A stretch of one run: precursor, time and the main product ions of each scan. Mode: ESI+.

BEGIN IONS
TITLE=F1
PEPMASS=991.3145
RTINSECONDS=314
142.9494 6
143.1478 6
145.0497 81
163.0602 17
173.0447 8
241.0703 16
253.0697 69
271.0813 37
289.0917 17
307.1030 100
376.2414 9
385.1147 11
451.1509 12
468.6984 8
470.4907 13
656.2126 10
END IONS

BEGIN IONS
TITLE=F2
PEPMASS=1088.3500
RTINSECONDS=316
159.0652 22
163.0603 7
173.0446 4
229.0710 6
241.0715 18
253.0710 52
254.0742 5
271.0812 32
289.0921 24
307.1024 100
307.1360 5
308.1059 7
385.1131 11
397.1126 6
415.1223 12
433.1351 12
451.1443 13
469.1555 4
END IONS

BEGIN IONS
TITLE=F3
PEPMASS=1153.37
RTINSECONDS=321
159.0666 4
163.0607 8
211.2240 4
229.0707 5
241.0715 28
253.0707 51
254.0757 5
271.0805 42
289.0920 28
307.1025 100
308.1042 8
415.1227 9
433.1360 10
1003.2665 8
END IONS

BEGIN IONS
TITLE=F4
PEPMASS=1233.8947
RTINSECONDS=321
241.0719 18
242.2964 5
253.0719 46
253.0933 5
270.7584 4
271.0818 27
289.0925 23
307.1027 100
308.1045 18
385.1112 6
415.1255 9
415.4770 5
433.1364 5
451.1481 18
518.9316 5
613.2003 6
845.9581 6
928.4780 6
END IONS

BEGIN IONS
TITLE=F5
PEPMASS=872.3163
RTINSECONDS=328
160.0968 10
176.0820 11
194.0927 100
195.0963 10
340.1504 12
489.1841 13
END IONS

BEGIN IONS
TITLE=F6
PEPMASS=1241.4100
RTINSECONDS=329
229.0708 7
241.0707 22
253.0703 63
254.0754 7
271.0812 32
272.0846 6
289.0920 25
307.1025 100
308.1074 9
321.1153 4
385.1126 8
397.1135 5
415.1226 8
433.1357 17
451.1454 9
480.7837 4
613.2008 5
1136.7584 6
1186.2217 6
END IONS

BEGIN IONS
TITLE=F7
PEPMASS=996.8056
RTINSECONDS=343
138.0549 20
145.0498 39
159.0654 23
163.0601 87
168.0657 15
186.0760 4
204.0868 100
325.1109 6
331.0475 6
366.1399 38
528.1926 17
650.8469 4
END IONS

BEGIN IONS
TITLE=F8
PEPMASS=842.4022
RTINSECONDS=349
92.0413 12
244.1300 8
341.1824 100
342.1841 17
END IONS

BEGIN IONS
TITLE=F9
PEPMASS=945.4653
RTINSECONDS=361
70.0661 5
73.8867 3
107.0555 3
501.1712 4
648.7141 4
688.3569 17
689.3682 4
803.3884 17
804.3928 4
837.1238 4
945.4657 100
END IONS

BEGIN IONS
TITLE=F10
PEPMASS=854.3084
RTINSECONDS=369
70.0661 4
87.0447 4
92.0483 11
171.0773 4
176.0819 100
177.0852 6
215.7839 4
664.2556 16
692.5231 5
END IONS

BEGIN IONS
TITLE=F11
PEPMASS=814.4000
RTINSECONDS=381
129.1021 7
171.1120 5
187.1081 4
197.1285 4
213.1593 5
244.0929 4
244.1307 6
360.1397 8
367.1611 9
400.1806 6
417.1644 8
513.1946 7
514.2138 100
515.2181 37
584.2355 6
601.2427 33
602.2463 30
603.2540 5
665.3006 6
771.3781 7
796.3907 8
814.4052 74
END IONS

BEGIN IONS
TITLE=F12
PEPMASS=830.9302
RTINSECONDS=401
129.1025 6
141.0546 5
159.0653 5
160.0970 73
186.0872 6
187.0718 7
244.0944 6
245.1140 6
382.2564 5
410.2506 7
502.2525 24
578.3798 7
579.3851 6
606.3704 33
607.3765 15
774.4995 41
775.4988 16
802.4941 100
803.4998 56
804.5004 7
813.3807 14
814.3815 6
END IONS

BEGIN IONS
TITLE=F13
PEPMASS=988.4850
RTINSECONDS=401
254.1611 9
410.2506 13
578.3793 14
579.3797 6
606.3743 39
607.3751 18
774.4988 40
775.5012 13
802.4944 100
803.4977 44
804.5026 15
956.5648 8
988.4844 20
END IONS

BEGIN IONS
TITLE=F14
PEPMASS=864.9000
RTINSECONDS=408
169.1338 55
187.1080 21
197.1284 60
201.1231 22
216.1338 12
231.0979 13
247.1283 12
298.1383 12
302.1344 35
316.1511 24
326.1708 22
344.1816 100
345.1845 12
415.1819 34
424.1817 12
427.1828 12
516.2321 22
550.2169 30
649.2831 26
650.2838 13
799.3507 19
820.3884 12
END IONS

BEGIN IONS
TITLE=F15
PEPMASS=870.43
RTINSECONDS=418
129.1022 16
148.0607 12
159.0770 13
185.0916 13
187.0717 12
197.1287 19
201.1235 34
226.1191 12
231.0973 13
242.1506 13
244.0918 13
245.1133 16
359.1580 18
381.1759 19
387.1889 14
455.2154 13
472.2414 14
685.3079 15
826.4532 13
827.4143 21
834.3680 14
870.4249 100
END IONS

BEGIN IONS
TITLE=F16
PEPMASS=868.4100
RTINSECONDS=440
120.0810 5
201.1241 4
213.0872 8
245.1136 5
328.1137 18
371.1560 5
381.1413 7
399.1513 48
400.1544 8
466.2295 6
484.2440 9
512.2355 27
513.2384 6
569.2576 7
587.2677 100
588.2707 27
END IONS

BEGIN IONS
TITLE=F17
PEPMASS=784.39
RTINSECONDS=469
120.0810 7
155.0820 5
204.0983 4
212.1030 9
327.1304 23
340.1620 5
356.1824 11
358.1724 100
359.1758 15
427.2191 5
429.2105 12
END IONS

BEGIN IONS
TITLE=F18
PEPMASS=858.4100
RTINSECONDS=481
120.0812 12
129.1026 4
201.1239 4
211.1445 4
796.4119 9
814.4182 100
815.4234 43
841.3964 5
END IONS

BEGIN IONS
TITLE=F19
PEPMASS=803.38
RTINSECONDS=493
120.0812 20
185.1292 6
199.0716 15
201.1242 6
215.1397 6
217.0821 14
229.1193 8
284.1609 9
328.1505 49
329.1543 7
330.1672 7
353.1811 9
397.1721 67
398.1741 13
415.1819 16
482.2248 18
525.2309 10
526.2156 100
527.2164 27
544.2265 34
545.2288 9
657.3114 15
END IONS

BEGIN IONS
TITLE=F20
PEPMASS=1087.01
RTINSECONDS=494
155.0815 12
185.0927 9
187.0712 8
201.0875 9
201.1238 9
211.1441 10
212.1031 27
286.1764 9
327.1310 29
358.1730 100
359.1760 8
371.1969 8
429.2098 42
544.2244 25
839.3649 8
957.4400 10
979.4886 11
986.4042 9
1024.4747 8
1042.5099 9
1043.5254 10
1069.4877 11
END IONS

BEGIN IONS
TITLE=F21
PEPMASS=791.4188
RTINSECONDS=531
120.0812 39
129.1022 19
130.0499 5
183.1496 4
186.1239 4
187.1078 5
197.1288 5
211.1456 8
217.1345 4
243.1457 8
263.1393 100
264.1419 16
338.2184 4
356.2300 26
376.2253 8
424.2931 9
469.3154 8
618.3600 14
705.3245 4
750.3469 8
END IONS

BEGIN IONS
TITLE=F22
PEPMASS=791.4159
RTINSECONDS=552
129.1025 13
243.1456 8
263.1392 100
264.1424 15
297.1922 5
338.2186 8
356.2294 28
357.2322 5
376.2235 11
424.2977 10
469.3139 10
482.2614 6
570.3622 6
618.3647 11
653.3292 6
670.3536 6
705.3215 5
722.3477 6
750.3422 8
759.9047 5
760.4031 6
768.9149 6
END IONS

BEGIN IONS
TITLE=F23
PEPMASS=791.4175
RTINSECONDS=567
120.0812 61
129.1023 16
201.1232 7
211.1442 8
229.1178 5
245.1137 17
263.1393 100
264.1410 16
356.2290 24
376.2260 6
422.2421 6
423.2431 20
424.2956 6
441.2563 8
469.3136 17
554.3381 19
618.3597 8
722.3416 7
750.3424 6
760.4038 8
782.9023 7
791.4070 34
END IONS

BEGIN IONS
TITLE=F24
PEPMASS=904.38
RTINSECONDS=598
129.1026 72
136.0757 36
155.0813 47
157.0964 53
183.1502 59
201.1248 62
203.0655 51
211.1439 63
229.1187 63
229.1547 100
265.1277 45
311.2083 50
326.1735 55
516.9111 60
767.4022 88
791.3973 71
814.2429 66
853.3132 68
END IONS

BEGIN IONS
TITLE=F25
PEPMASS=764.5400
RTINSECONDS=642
70.0660 26
72.0817 36
81.0708 6
83.0862 5
84.0815 7
86.0971 100
92.0398 14
109.1018 8
120.0813 55
184.0734 10
240.0073 6
265.2534 7
297.0576 8
354.0784 40
392.2086 10
393.2278 14
395.2430 13
565.3032 6
575.5037 91
576.5051 52
END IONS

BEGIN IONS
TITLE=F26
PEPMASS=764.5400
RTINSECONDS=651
70.0661 6
72.0813 8
84.0815 4
86.0971 55
92.0413 22
120.0812 22
269.8353 5
321.2717 4
393.2245 5
395.2408 5
575.5042 100
576.5085 28
746.1567 4
END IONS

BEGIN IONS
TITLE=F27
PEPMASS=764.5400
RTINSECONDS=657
70.0660 14
72.0817 9
83.0866 4
86.0972 49
95.0860 7
97.8802 4
120.0812 15
184.0738 7
265.2534 4
344.1555 4
391.2049 5
506.3657 5
575.5044 100
576.5085 50
666.4903 4
END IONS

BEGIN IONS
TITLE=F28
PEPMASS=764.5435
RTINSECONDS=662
70.0661 8
72.0817 12
86.0973 41
116.0711 4
120.0810 16
184.0748 7
265.2529 5
311.2599 5
389.1843 4
410.2102 4
424.1821 5
499.7482 4
575.5043 100
576.5070 46
END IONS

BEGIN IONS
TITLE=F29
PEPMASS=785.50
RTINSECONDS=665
120.0808 27
133.0860 27
133.8223 4
153.8600 4
177.1118 11
184.0734 100
257.2466 7
301.2731 6
309.1942 5
390.2012 11
403.2037 7
423.2250 6
455.2180 7
456.2072 12
471.1855 14
572.2044 7
671.4931 51
672.5010 7
688.5166 52
689.5188 13
END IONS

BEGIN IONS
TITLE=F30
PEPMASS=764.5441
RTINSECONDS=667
70.0658 5
86.0970 25
109.1017 4
120.0812 14
184.0739 5
237.2217 5
393.2252 6
424.1827 5
575.5036 100
576.5062 48
END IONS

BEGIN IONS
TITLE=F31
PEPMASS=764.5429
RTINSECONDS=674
70.0660 5
81.0708 9
86.0970 25
95.0864 4
120.0814 5
184.0734 10
237.2220 5
393.2252 12
575.5038 100
576.5066 38
END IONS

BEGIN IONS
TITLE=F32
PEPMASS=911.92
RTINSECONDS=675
127.0693 6
133.0608 5
141.8283 6
148.0599 7
159.0908 6
183.1494 8
184.0739 11
211.1431 10
229.1550 17
255.7585 6
277.1178 8
349.1215 7
350.8595 7
461.8669 9
467.2058 100
468.2073 10
684.4287 12
END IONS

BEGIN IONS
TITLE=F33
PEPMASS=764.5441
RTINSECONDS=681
70.0660 8
72.0815 5
83.0861 4
86.0971 20
92.0488 5
109.1016 5
120.0813 11
184.0737 9
393.2264 9
575.5038 100
576.5051 40
END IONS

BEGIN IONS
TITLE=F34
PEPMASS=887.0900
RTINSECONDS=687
142.1233 13
184.0732 100
242.1519 17
454.2294 23
467.2037 28
531.2582 35
539.2290 22
662.8623 23
751.3845 30
835.1973 22
END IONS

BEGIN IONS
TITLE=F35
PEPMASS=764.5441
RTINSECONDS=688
81.0706 5
86.0972 14
95.0860 7
120.0814 8
184.0736 15
237.2223 4
265.2528 4
393.2253 11
575.5031 100
576.5078 43
END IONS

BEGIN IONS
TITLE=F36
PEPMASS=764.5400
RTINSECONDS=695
86.0970 16
92.0484 5
120.0813 8
184.0735 10
237.2215 8
265.2516 7
467.2045 4
575.5035 100
576.5079 43
END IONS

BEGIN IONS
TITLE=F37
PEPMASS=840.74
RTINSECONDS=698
120.0807 12
137.0793 5
145.8653 7
184.0735 47
355.0805 10
365.3094 10
377.2011 10
429.3171 11
453.1888 9
467.2066 37
473.3433 16
487.2321 100
495.2783 10
502.3013 11
755.6615 10
END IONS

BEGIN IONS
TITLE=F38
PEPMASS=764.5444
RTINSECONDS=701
86.0971 10
92.0413 9
120.0809 7
121.1014 7
184.0732 8
237.2210 6
265.2530 7
575.5037 100
576.5067 40
END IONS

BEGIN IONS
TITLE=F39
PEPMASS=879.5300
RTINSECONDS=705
131.0941 5
180.9809 9
184.0733 100
198.9911 100
199.9921 6
345.1464 10
429.3197 13
467.2039 32
483.1017 8
491.2557 9
519.2626 8
531.2586 9
575.2835 10
781.5304 37
782.5315 12
836.4395 11
END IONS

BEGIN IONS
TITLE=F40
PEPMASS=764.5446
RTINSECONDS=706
86.0970 11
95.0861 7
97.1018 7
184.0737 9
237.2214 8
265.2529 6
393.2251 5
575.5034 100
576.5076 39
END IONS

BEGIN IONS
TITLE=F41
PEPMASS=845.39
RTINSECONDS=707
120.0811 15
158.8596 6
184.0394 7
184.0737 100
185.0782 6
248.8123 7
362.0141 9
438.2236 9
467.2072 49
468.2101 10
468.6997 9
470.2339 12
487.2359 9
531.2566 13
532.2609 11
575.2861 15
END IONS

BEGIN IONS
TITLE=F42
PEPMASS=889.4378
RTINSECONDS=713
86.0970 18
92.0411 15
184.0739 21
355.0795 7
467.2068 100
468.2061 13
END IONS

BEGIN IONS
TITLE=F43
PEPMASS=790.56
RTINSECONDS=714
70.0661 6
72.0816 12
86.0971 38
86.9201 5
120.0813 14
167.1241 6
184.0738 72
193.1175 6
467.2057 11
601.5237 46
602.5248 13
642.8428 7
693.4751 100
694.4779 28
705.8870 8
END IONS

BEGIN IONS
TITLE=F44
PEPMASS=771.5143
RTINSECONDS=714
70.0662 5
72.0817 6
86.0973 17
120.0809 5
184.0738 26
195.0032 100
202.9622 6
349.1641 18
375.2152 6
421.2165 5
454.3381 5
467.2064 25
624.4184 4
END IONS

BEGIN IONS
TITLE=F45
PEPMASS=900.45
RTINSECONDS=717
177.1146 5
184.0734 8
202.9628 6
220.9729 10
263.8589 5
333.0993 12
339.9767 7
416.9101 59
434.9224 100
445.2232 32
452.9324 7
467.2031 33
473.3445 11
487.2281 7
497.1166 7
531.2548 48
547.0479 14
575.2897 24
628.2953 8
771.3461 7
856.4487 10
878.0470 7
END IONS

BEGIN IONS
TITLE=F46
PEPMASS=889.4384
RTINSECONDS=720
86.0972 14
92.0479 14
184.0735 22
355.0805 13
467.2061 100
468.2134 23
END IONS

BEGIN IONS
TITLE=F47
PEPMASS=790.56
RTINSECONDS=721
72.0816 6
86.0971 27
89.0603 5
92.0406 11
120.0805 7
133.0856 6
145.1420 5
184.0732 74
258.1084 6
279.1355 10
500.3576 5
508.1963 6
601.5203 52
602.5234 23
626.7791 6
691.3281 6
693.4764 100
694.4846 39
END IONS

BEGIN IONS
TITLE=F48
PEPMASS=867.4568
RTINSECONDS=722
86.0971 11
120.0814 4
184.0736 17
202.9623 71
220.9729 100
315.0885 5
333.0982 27
467.2036 6
END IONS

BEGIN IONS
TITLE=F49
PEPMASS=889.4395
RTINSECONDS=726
86.0970 10
184.0736 23
355.0791 15
467.2055 100
468.2093 22
END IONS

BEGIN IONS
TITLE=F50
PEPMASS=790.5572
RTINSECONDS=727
68.0181 6
81.9432 5
86.0971 32
89.0604 8
92.0409 19
111.8979 5
120.0809 6
154.8564 5
156.9174 6
184.0736 76
220.9746 8
292.7385 5
339.2872 6
375.6970 5
387.2112 5
430.1375 6
467.2062 19
601.5193 31
602.5244 19
617.5417 7
693.4753 100
694.4793 52
END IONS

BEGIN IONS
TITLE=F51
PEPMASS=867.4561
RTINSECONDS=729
86.0972 7
92.0489 6
184.0736 13
202.9623 93
220.9730 100
333.0978 35
334.1042 4
467.2029 5
END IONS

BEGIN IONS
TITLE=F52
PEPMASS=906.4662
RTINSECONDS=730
86.0970 25
87.9052 6
92.0406 11
98.9449 5
104.0578 5
112.9096 7
184.0735 49
286.2996 6
467.2051 100
468.2096 11
483.1810 9
550.5687 6
575.2834 38
683.5406 7
759.5776 7
END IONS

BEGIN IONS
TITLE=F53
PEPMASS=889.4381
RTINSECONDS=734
86.0971 9
92.0491 5
184.0735 21
355.0806 9
467.2050 100
468.2095 22
END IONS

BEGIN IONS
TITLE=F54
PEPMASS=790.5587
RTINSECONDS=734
86.0971 22
89.0605 9
133.0862 5
184.0737 76
467.2053 8
601.5192 41
602.5192 30
693.4734 100
694.4811 37
END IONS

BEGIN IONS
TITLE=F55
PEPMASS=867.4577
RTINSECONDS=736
86.0967 7
184.0738 14
202.9623 70
220.9727 100
315.0880 6
333.0978 34
467.2068 7
END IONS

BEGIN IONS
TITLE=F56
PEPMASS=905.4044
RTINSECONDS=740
70.0661 5
86.0972 10
120.0814 5
184.0737 49
467.2054 100
483.1790 28
637.1664 6
705.8091 5
801.7387 5
END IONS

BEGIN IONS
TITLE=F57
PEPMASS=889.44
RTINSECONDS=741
86.0971 4
92.0483 5
184.0733 23
355.0801 9
467.2049 100
468.2088 22
END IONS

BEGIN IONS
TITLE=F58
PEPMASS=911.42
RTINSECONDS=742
70.0661 7
86.0971 16
184.0738 21
467.2061 100
467.2690 5
468.2098 23
487.2355 4
906.6179 18
END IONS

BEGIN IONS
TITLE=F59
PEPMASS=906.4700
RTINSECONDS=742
72.0815 4
86.0970 8
89.9315 4
92.0410 24
184.0733 51
467.2062 100
468.2083 17
483.1780 8
485.3553 5
499.0853 5
575.2842 16
582.8577 5
583.6309 6
END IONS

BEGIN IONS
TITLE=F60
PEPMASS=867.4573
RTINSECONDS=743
86.0970 8
92.0483 5
184.0736 13
202.9621 75
220.9725 100
315.0865 5
333.0974 35
445.2226 9
531.2535 15
END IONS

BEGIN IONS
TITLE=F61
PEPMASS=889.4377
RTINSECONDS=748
86.0971 7
92.0481 5
184.0734 17
355.0798 11
467.2055 100
468.2081 20
END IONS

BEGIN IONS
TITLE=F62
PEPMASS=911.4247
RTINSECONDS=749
86.0972 13
92.0411 11
184.0741 17
355.0798 6
467.2054 100
468.2104 17
END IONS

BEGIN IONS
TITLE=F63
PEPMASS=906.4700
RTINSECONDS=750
86.0971 6
92.0483 8
120.0814 4
184.0737 40
467.1447 4
467.2048 100
468.2085 16
483.1810 7
751.0439 5
793.2741 4
END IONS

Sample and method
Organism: Nostoc punctiforme
Acquired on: Q Exactive
Preparation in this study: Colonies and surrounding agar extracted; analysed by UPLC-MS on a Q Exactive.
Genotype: wild type
Strain: ATCC 29133 (PCC 73102)
Dataset: Nostoc punctiforme ATCC 29133
